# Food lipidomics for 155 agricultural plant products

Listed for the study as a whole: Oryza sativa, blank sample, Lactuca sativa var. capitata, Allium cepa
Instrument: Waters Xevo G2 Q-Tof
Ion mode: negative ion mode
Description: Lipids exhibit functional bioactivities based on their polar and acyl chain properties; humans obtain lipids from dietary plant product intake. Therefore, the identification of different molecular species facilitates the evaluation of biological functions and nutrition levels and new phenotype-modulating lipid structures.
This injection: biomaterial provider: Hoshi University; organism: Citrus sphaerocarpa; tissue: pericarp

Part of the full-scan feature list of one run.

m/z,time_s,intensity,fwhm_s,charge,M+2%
318.718,763,1.6e2,1,-,-
144.883,763,2.7e2,2,-,-
107.024,764,2.7e2,1,-,-
695.469,764,5.9e2,6,-,-
697.478,764,2.3e2,2,-,-
134.035,764,1.3e2,5,-,-
122.037,764,3.8e2,1,-,-
187.941,765,3.6e2,1,-,-
197.810,765,2.0e2,7,-,-
693.462,765,1.5e2,3,-,-
157.931,765,3.9e2,2,-,-
144.884,766,3.1e2,3,-,-
123.056,766,1.9e2,1,-,-
111.012,766,1.7e2,2,-,-
672.465,766,4.3e2,5,-,-
142.879,766,3.9e2,2,-,-
160.842,766,1.6e2,3,-,-
286.761,767,2.0e2,2,-,-
148.049,767,3.0e2,3,-,-
219.848,767,4.7e2,4,-,-
100.929,767,4.0e2,2,-,-
221.848,767,3.6e2,5,-,-
144.878,767,2.7e2,4,-,-
174.956,767,1.3e2,3,-,-
121.041,768,2.0e2,1,-,-
111.004,768,4.7e2,1,-,-
695.466,768,4.4e2,5,-,-
257.821,768,1.8e2,2,-,-
318.724,769,1.4e2,2,-,-
136.051,769,1.4e2,2,-,-
299.201,769,2.7e2,2,-,-
261.892,770,2.7e2,6,-,-
158.977,770,3.4e2,4,-,-
133.014,771,2.6e2,3,-,-
221.842,771,3.1e2,3,-,-
696.470,771,1.6e2,3,-,-
144.883,771,3.9e2,4,-,-
111.008,771,2.0e2,3,-,-
182.837,771,2.0e2,3,-,-
146.963,771,1.9e2,1,-,-
257.821,771,1.5e2,2,-,-
162.838,771,1.3e2,2,-,-
324.711,772,2.5e2,4,-,-
106.040,772,1.6e2,2,-,-
142.883,772,4.7e2,2,-,-
669.451,772,4.0e2,2,-,-
231.935,772,3.1e2,3,-,-
115.004,772,2.2e2,2,-,-
144.880,772,1.8e2,5,-,-
133.018,773,2.4e2,2,-,-
322.715,773,4.3e2,2,-,-
121.042,773,1.3e2,3,-,-
320.714,774,4.0e2,2,-,-
672.466,774,2.0e2,2,-,-
320.718,775,5.9e2,5,-,-
146.962,775,2.1e2,2,-,-
174.957,776,2.2e2,2,-,-
115.002,776,1.9e2,3,-,-
324.716,776,1.9e2,3,-,-
669.460,777,2.9e2,1,-,-
226.898,777,1.5e2,1,-,-
322.713,777,4.6e2,2,-,-
693.447,777,1.6e2,2,-,-
111.010,778,3.6e2,1,-,-
324.711,778,3.2e2,4,-,-
182.834,778,1.6e2,4,-,-
136.048,778,3.1e2,1,-,-
100.934,778,3.5e2,5,-,-
219.846,779,4.6e2,5,-,-
146.964,779,3.2e2,3,-,-
695.466,780,2.2e2,3,-,-
671.451,780,2.0e2,3,-,-
142.881,780,2.8e2,2,-,-
111.009,780,4.2e2,2,-,-
187.864,780,1.8e2,2,-,-
111.004,781,2.0e2,2,-,-
158.973,781,1.7e2,3,-,-
174.956,782,6.3e2,5,-,-
144.882,782,2.5e2,2,-,-
158.977,782,1.9e2,1,-,-
107.025,783,2.4e2,2,-,-
142.882,783,3.1e2,2,-,-
320.717,783,3.3e2,4,-,-
111.005,784,2.2e2,2,-,-
130.964,784,1.6e2,3,-,-
671.460,784,1.9e2,3,-,-
695.462,784,2.6e2,2,-,-
144.882,785,2.8e2,2,-,-
106.037,785,1.4e2,2,-,-
136.055,786,1.4e2,2,-,-
123.056,787,2.5e2,2,-,-
130.968,787,1.4e2,4,-,-
121.044,787,3.2e2,3,-,-
137.009,788,1.5e2,3,-,-
134.035,788,1.4e2,1,-,-
318.720,788,1.8e2,3,-,-
322.713,789,3.2e2,3,-,-
182.835,789,1.3e2,2,-,-
142.881,789,2.2e2,2,-,-
106.040,789,1.4e2,3,-,-
119.025,789,2.0e2,2,-,-
107.026,790,2.6e2,2,-,-
144.882,790,2.4e2,4,-,-
133.013,790,2.2e2,2,-,-
100.936,791,1.9e2,3,-,-
142.884,791,1.8e2,1,-,-
324.713,791,2.8e2,4,-,-
109.041,793,5.7e2,6,-,-
155.949,793,2.5e2,5,-,-
182.838,793,2.1e2,2,-,-
130.968,793,2.0e2,3,-,-
318.718,794,1.4e2,5,-,-
192.019,795,1.5e2,3,-,-
134.868,795,2.2e2,3,-,-
187.862,795,2.1e2,5,-,-
322.715,796,4.0e2,15,-,-
219.847,796,3.1e2,3,-,-
144.883,796,1.9e2,5,-,-
136.054,797,1.5e2,2,-,-
210.951,797,1.9e2,2,-,-
134.866,798,3.8e2,1,-,-
221.841,798,3.5e2,2,-,-
155.952,798,2.4e2,5,-,-
142.882,798,2.4e2,3,-,-
174.959,798,4.0e2,2,-,-
173.008,799,1.4e2,2,-,-
322.710,799,3.3e2,3,-,-
320.722,799,2.9e2,2,-,-
182.838,799,2.1e2,2,-,-
109.041,800,4.8e2,3,-,-
134.040,800,1.6e2,3,-,-
174.954,800,1.9e2,2,-,-
119.027,800,1.3e2,4,-,-
106.041,801,2.2e2,1,-,-
132.869,801,2.0e2,5,-,-
320.716,802,2.8e2,4,-,-
107.025,802,2.5e2,3,-,-
137.008,802,4.2e2,2,-,-
142.882,802,1.6e2,2,-,-
134.866,802,1.4e2,3,-,-
144.882,803,2.4e2,3,-,-
255.821,803,2.3e2,1,-,-
182.838,804,1.5e2,2,-,-
155.952,804,3.5e2,2,-,-
219.852,804,2.7e2,1,-,-
134.863,804,2.6e2,2,-,-
219.845,805,2.6e2,2,-,-
106.043,805,2.9e2,1,-,-
130.041,806,1.5e2,3,-,-
109.041,806,5.7e2,4,-,-
199.943,806,2.9e2,4,-,-
322.709,806,2.6e2,2,-,-
182.921,806,1.3e2,3,-,-
144.883,807,4.0e2,1,-,-
318.719,807,2.2e2,2,-,-
155.949,807,2.0e2,2,-,-
134.040,808,2.0e2,2,-,-
219.845,808,3.2e2,2,-,-
136.049,808,1.8e2,2,-,-
142.880,808,3.0e2,2,-,-
133.016,808,2.3e2,2,-,-
137.009,808,1.6e2,2,-,-
221.841,809,1.8e2,3,-,-
178.979,809,1.3e2,3,-,-
174.954,810,1.8e2,2,-,-
155.949,810,1.7e2,4,-,-
134.866,810,3.3e2,6,-,-
162.840,810,3.2e2,1,-,-
144.882,811,2.6e2,4,-,-
192.020,811,1.8e2,3,-,-
221.845,811,3.9e2,2,-,-
132.870,811,2.7e2,2,-,-
123.056,812,1.9e2,2,-,-
136.862,812,1.7e2,4,-,-
132.867,812,3.0e2,5,-,-
322.717,813,5.3e2,4,-,-
132.870,814,3.5e2,3,-,-
147.936,814,2.0e2,2,-,-
174.954,814,1.7e2,2,-,-
320.719,814,4.4e2,2,-,-
182.920,815,3.7e2,3,-,-
121.042,815,1.7e2,3,-,-
155.953,815,2.1e2,4,-,-
119.023,816,4.1e2,1,-,-
136.053,816,1.4e2,5,-,-
197.805,816,2.5e2,2,-,-
134.036,816,5.0e2,3,-,-
210.948,816,1.7e2,3,-,-
107.024,817,3.1e2,3,-,-
221.846,817,1.8e2,2,-,-
133.012,818,3.0e2,2,-,-
142.882,818,2.2e2,4,-,-
106.039,818,4.0e2,2,-,-
132.869,818,3.6e2,4,-,-
137.010,819,2.7e2,2,-,-
199.940,819,1.8e2,3,-,-
121.042,819,1.6e2,3,-,-
279.910,819,1.5e2,4,-,-
320.712,820,3.1e2,3,-,-
109.045,820,2.7e2,1,-,-
221.841,820,2.5e2,2,-,-
320.720,821,4.2e2,2,-,-
182.926,821,1.4e2,2,-,-
109.040,821,6.2e2,3,-,-
457.936,821,1.4e2,1,-,-
147.940,821,1.3e2,2,-,-
322.720,822,3.6e2,3,-,-
160.842,822,2.3e2,2,-,-
107.024,822,1.7e2,2,-,-
197.807,822,1.5e2,3,-,-
180.924,822,2.8e2,2,-,-
219.847,823,3.4e2,2,-,-
100.934,823,2.3e2,1,-,-
206.971,823,2.8e2,2,-,-
255.820,824,1.6e2,3,-,-
199.940,824,1.4e2,3,-,-
134.040,824,1.2e2,3,-,-
121.040,824,2.5e2,2,-,-
219.843,825,3.2e2,2,-,-
109.042,825,6.2e2,5,-,-
322.716,825,4.4e2,5,-,-
320.718,825,3.2e2,3,-,-
155.955,825,1.8e2,2,-,-
180.926,825,1.3e2,1,-,-
132.870,827,1.6e2,2,-,-
136.049,827,1.3e2,2,-,-
106.042,827,1.3e2,4,-,-
136.864,827,1.9e2,2,-,-
132.866,828,4.5e2,3,-,-
320.716,828,4.2e2,4,-,-
195.815,828,2.3e2,2,-,-
133.019,828,2.3e2,3,-,-
324.712,829,2.8e2,2,-,-
155.952,829,3.7e2,2,-,-
279.907,829,2.1e2,1,-,-
121.043,829,2.3e2,3,-,-
109.038,830,3.2e2,2,-,-
134.863,830,3.7e2,2,-,-
180.927,830,2.1e2,2,-,-
134.867,830,2.9e2,6,-,-
136.862,830,2.2e2,2,-,-
221.845,830,1.6e2,2,-,-
195.810,830,1.3e2,2,-,-
180.920,831,1.8e2,2,-,-
144.882,831,2.0e2,3,-,-
137.010,831,1.6e2,4,-,-
199.942,832,2.7e2,3,-,-
136.865,832,3.0e2,1,-,-
192.021,832,2.2e2,2,-,-
318.721,832,2.2e2,3,-,-
102.951,832,1.4e2,2,-,-
221.847,833,4.6e2,2,-,-
182.836,833,2.1e2,3,-,-
197.807,833,1.6e2,3,-,-
187.942,833,1.3e2,2,-,-
144.883,833,2.8e2,2,-,-
155.953,833,2.7e2,2,-,-
173.012,834,1.6e2,1,-,-
147.938,835,2.5e2,3,-,-
123.057,835,1.9e2,3,-,-
219.844,835,3.7e2,2,-,-
178.980,835,2.8e2,2,-,-
324.716,835,3.3e2,1,-,-
221.843,835,3.2e2,1,-,-
106.040,835,3.0e2,3,-,-
174.959,835,1.8e2,2,-,-
134.866,836,3.8e2,4,-,-
232.989,836,1.3e2,3,-,-
182.923,836,3.1e2,3,-,-
130.044,836,1.4e2,3,-,-
100.935,836,1.8e2,1,-,-
136.054,836,2.3e2,1,-,-
107.024,836,1.4e2,4,-,-
221.838,837,2.6e2,2,-,-
206.973,837,1.8e2,1,-,-
111.012,837,3.3e2,2,-,-
257.823,837,2.9e2,2,-,-
182.846,837,2.7e2,2,-,-
279.905,838,2.5e2,4,-,-
197.811,838,1.9e2,3,-,-
102.949,838,1.6e2,2,-,-
132.868,838,3.3e2,6,-,-
148.050,839,1.5e2,2,-,-
155.954,839,3.8e2,2,-,-
206.976,840,1.7e2,2,-,-
297.871,840,1.5e2,4,-,-
121.039,840,1.5e2,4,-,-
134.863,840,5.1e2,3,-,-
130.043,840,1.7e2,2,-,-
187.861,841,1.8e2,3,-,-
136.862,841,1.6e2,2,-,-
106.043,841,1.6e2,2,-,-
134.866,842,3.8e2,4,-,-
221.847,842,2.2e2,2,-,-
276.746,842,1.3e2,4,-,-
144.877,842,1.8e2,2,-,-
182.840,843,2.0e2,1,-,-
111.009,843,5.2e2,5,-,-
190.922,843,1.3e2,3,-,-
199.949,844,1.5e2,3,-,-
116.027,844,1.3e2,3,-,-
132.872,844,2.5e2,2,-,-
210.947,844,1.7e2,2,-,-
199.808,844,1.6e2,2,-,-
320.716,845,4.0e2,2,-,-
279.909,846,4.0e2,2,-,-
134.863,846,2.5e2,3,-,-
121.039,846,2.7e2,2,-,-
322.730,846,2.2e2,2,-,-
110.041,847,1.8e2,2,-,-
144.882,847,4.2e2,3,-,-
111.010,848,5.8e2,2,-,-
219.846,848,4.2e2,7,-,-
322.717,848,3.5e2,4,-,-
180.920,848,2.4e2,3,-,-
324.713,848,2.3e2,4,-,-
106.038,848,1.7e2,2,-,-
318.717,848,2.5e2,3,-,-
100.934,849,2.1e2,4,-,-
206.977,849,1.7e2,2,-,-
324.722,850,1.6e2,1,-,-
106.042,850,1.3e2,2,-,-
221.839,850,3.7e2,2,-,-
134.035,850,2.5e2,1,-,-
136.862,851,2.2e2,1,-,-
320.711,851,2.5e2,2,-,-
144.879,851,1.8e2,2,-,-
107.024,852,1.5e2,5,-,-
102.949,852,1.5e2,2,-,-
155.950,853,3.5e2,1,-,-
199.941,853,1.9e2,3,-,-
197.808,853,2.8e2,3,-,-
106.041,853,1.5e2,2,-,-
206.971,854,2.2e2,2,-,-
221.841,854,2.0e2,2,-,-
324.714,854,2.8e2,1,-,-
155.957,855,1.4e2,2,-,-
136.862,855,2.6e2,2,-,-
297.873,855,1.7e2,2,-,-
279.903,856,2.7e2,2,-,-
320.708,856,3.1e2,2,-,-
221.847,857,2.2e2,2,-,-
100.932,858,2.8e2,2,-,-
322.716,858,2.7e2,2,-,-
322.710,858,5.0e2,2,-,-
199.945,859,2.8e2,2,-,-
155.953,859,1.8e2,2,-,-
142.882,859,1.8e2,4,-,-
116.023,860,1.4e2,2,-,-
219.848,860,4.4e2,3,-,-
199.938,860,2.3e2,2,-,-
144.884,861,2.6e2,2,-,-
195.812,862,1.6e2,4,-,-
130.038,862,1.5e2,2,-,-
219.844,862,3.8e2,4,-,-
221.847,863,3.3e2,2,-,-
210.950,863,2.1e2,2,-,-
130.040,863,1.4e2,1,-,-
158.974,863,1.7e2,1,-,-
121.035,864,1.7e2,3,-,-
132.867,864,1.7e2,2,-,-
257.824,864,2.3e2,3,-,-
322.716,864,4.4e2,3,-,-
182.838,864,1.6e2,2,-,-
100.931,864,2.1e2,2,-,-
134.861,864,2.0e2,3,-,-
197.811,866,2.0e2,1,-,-
122.031,866,2.5e2,2,-,-
134.865,867,1.7e2,2,-,-
324.719,867,1.3e2,2,-,-
255.821,867,2.4e2,4,-,-
123.055,867,2.2e2,1,-,-
279.907,867,1.8e2,2,-,-
144.879,867,1.7e2,2,-,-
257.818,868,1.4e2,4,-,-
322.715,868,4.3e2,2,-,-
121.037,869,1.5e2,2,-,-
